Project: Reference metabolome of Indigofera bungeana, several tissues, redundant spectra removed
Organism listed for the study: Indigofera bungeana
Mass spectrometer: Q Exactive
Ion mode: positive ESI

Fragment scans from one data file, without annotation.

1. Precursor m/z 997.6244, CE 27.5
m/z;Intensität [%]
71.074;5
81.071;2
86.097;47
98.985;3
104.107;100
125.000;26
184.073;97
502.329;10
520.340;91
521.345;3

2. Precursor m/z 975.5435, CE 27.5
m/z;Intensität [%]
70.092;7
136.102;2
191.973;1
356.358;2
391.291;1
552.304;2
975.544;100

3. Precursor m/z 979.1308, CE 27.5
m/z;Intensität [%]
199.020;4
325.032;78
343.030;5
361.040;60
379.051;27
501.064;75
627.061;100
628.064;7
645.072;52
668.087;10

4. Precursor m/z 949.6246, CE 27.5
m/z;Intensität [%]
71.074;5
86.097;49
98.984;4
104.107;98
125.000;26
184.073;100
478.329;9
496.340;91
497.340;3

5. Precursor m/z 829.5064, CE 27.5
m/z;Intensität [%]
67.055;5
79.055;5
85.029;5
97.029;5
105.070;5
127.040;5
519.294;12
705.435;5
815.168;5
829.506;100

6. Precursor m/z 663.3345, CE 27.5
m/z;Intensität [%]
67.055;2
81.034;2
81.071;1
91.055;2
97.029;1
105.070;2
107.086;2
445.250;1
501.281;1
663.335;100

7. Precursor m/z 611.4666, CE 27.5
m/z;Intensität [%]
67.055;48
79.055;32
81.070;59
83.086;24
91.054;30
93.070;48
105.070;36
107.086;24
119.085;27
611.472;100

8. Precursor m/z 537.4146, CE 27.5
m/z;Intensität [%]
57.071;100
67.055;73
79.055;74
81.034;67
81.070;88
85.102;60
91.055;60
93.070;64
95.086;83
537.410;92

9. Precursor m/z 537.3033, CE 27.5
m/z;Intensität [%]
55.055;1
67.055;1
79.055;1
81.034;1
81.070;1
83.086;1
95.086;1
109.101;1
129.949;1
537.303;100

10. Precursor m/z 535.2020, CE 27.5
m/z;Intensität [%]
153.018;5
287.055;100
288.058;4

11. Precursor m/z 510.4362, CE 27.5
m/z;Intensität [%]
57.070;37
89.060;100
116.062;33
133.086;74
151.951;35
272.032;32
277.775;29
404.227;36
483.570;33
510.432;52

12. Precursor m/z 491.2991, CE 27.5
m/z;Intensität [%]
53.993;33
107.086;36
176.953;33
201.167;33
491.298;100

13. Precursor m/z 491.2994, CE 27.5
m/z;Intensität [%]
61.599;24
65.369;22
65.772;24
70.555;24
70.558;83
130.773;24
219.928;24
276.954;28
354.530;27
491.300;100

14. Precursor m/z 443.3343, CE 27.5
m/z;Intensität [%]
61.034;1
81.071;1
87.045;1
95.086;1
443.335;100

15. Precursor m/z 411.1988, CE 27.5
m/z;Intensität [%]
55.055;1
91.055;1
93.070;1
98.976;1
107.086;1
124.039;1
137.060;1
139.039;1
140.107;1
411.199;100

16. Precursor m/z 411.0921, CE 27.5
m/z;Intensität [%]
68.998;4
163.039;100

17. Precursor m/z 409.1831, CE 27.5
m/z;Intensität [%]
247.130;2
409.183;100

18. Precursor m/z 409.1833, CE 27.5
m/z;Intensität [%]
69.361;1
69.365;1
109.102;1
247.130;4
409.183;100

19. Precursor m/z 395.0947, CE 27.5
m/z;Intensität [%]
57.202;6
71.566;6
71.570;7
74.354;5
84.081;8
90.151;5
113.367;5
317.456;6
356.870;5
395.096;100

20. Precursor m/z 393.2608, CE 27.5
m/z;Intensität [%]
67.055;1
81.070;2
91.055;1
92.001;1
93.071;1
95.086;1
105.070;1
119.085;1
315.209;1
393.261;100

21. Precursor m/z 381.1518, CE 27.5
m/z;Intensität [%]
55.019;1
70.066;1
81.070;1
84.081;1
85.029;2
185.043;1
189.091;1
218.091;1
219.100;1
381.152;100

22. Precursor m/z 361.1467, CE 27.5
m/z;Intensität [%]
85.029;1
93.070;1
123.044;1
137.060;1
153.055;1
167.069;1
181.049;1
209.100;1
301.125;1
361.147;100

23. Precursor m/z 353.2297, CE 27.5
m/z;Intensität [%]
70.057;1
70.061;2
77.009;2
95.020;1
215.113;1
243.145;2
253.129;1
271.143;1
335.207;1
353.230;100

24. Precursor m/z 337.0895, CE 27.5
m/z;Intensität [%]
85.029;12
101.009;14
234.804;12
337.089;100

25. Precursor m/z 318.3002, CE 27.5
m/z;Intensität [%]
90.888;24
256.264;60
318.300;100

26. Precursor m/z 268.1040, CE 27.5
m/z;Intensität [%]
136.062;100
268.104;3

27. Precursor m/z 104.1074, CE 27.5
m/z;Intensität [%]
58.066;11
59.074;3
60.082;87
104.107;100

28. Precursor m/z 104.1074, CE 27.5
m/z;Intensität [%]
58.066;8
59.074;3
60.082;71
87.045;2
104.107;100

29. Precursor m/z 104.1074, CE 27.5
m/z;Intensität [%]
58.066;10
59.074;2
60.082;73
62.930;2
69.937;2
78.047;3
104.107;100

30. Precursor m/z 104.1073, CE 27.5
m/z;Intensität [%]
58.066;10
59.074;3
60.082;77
104.107;100

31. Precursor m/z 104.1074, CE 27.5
m/z;Intensität [%]
58.066;11
59.074;3
60.082;81
104.107;100

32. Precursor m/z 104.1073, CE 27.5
m/z;Intensität [%]
58.066;9
59.074;2
60.082;75
104.107;100

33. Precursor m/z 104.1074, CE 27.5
m/z;Intensität [%]
58.066;9
59.074;3
60.082;73
104.107;100

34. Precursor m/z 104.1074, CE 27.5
m/z;Intensität [%]
58.066;12
59.074;4
60.082;92
78.047;2
104.107;100

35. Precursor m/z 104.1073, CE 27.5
m/z;Intensität [%]
58.066;9
59.074;3
60.082;75
62.930;2
104.107;100

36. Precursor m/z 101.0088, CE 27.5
m/z;Intensität [%]
55.055;46
56.966;100
58.066;15
59.050;23
60.959;18
71.050;16
77.009;14
83.050;32
83.069;15
101.009;17
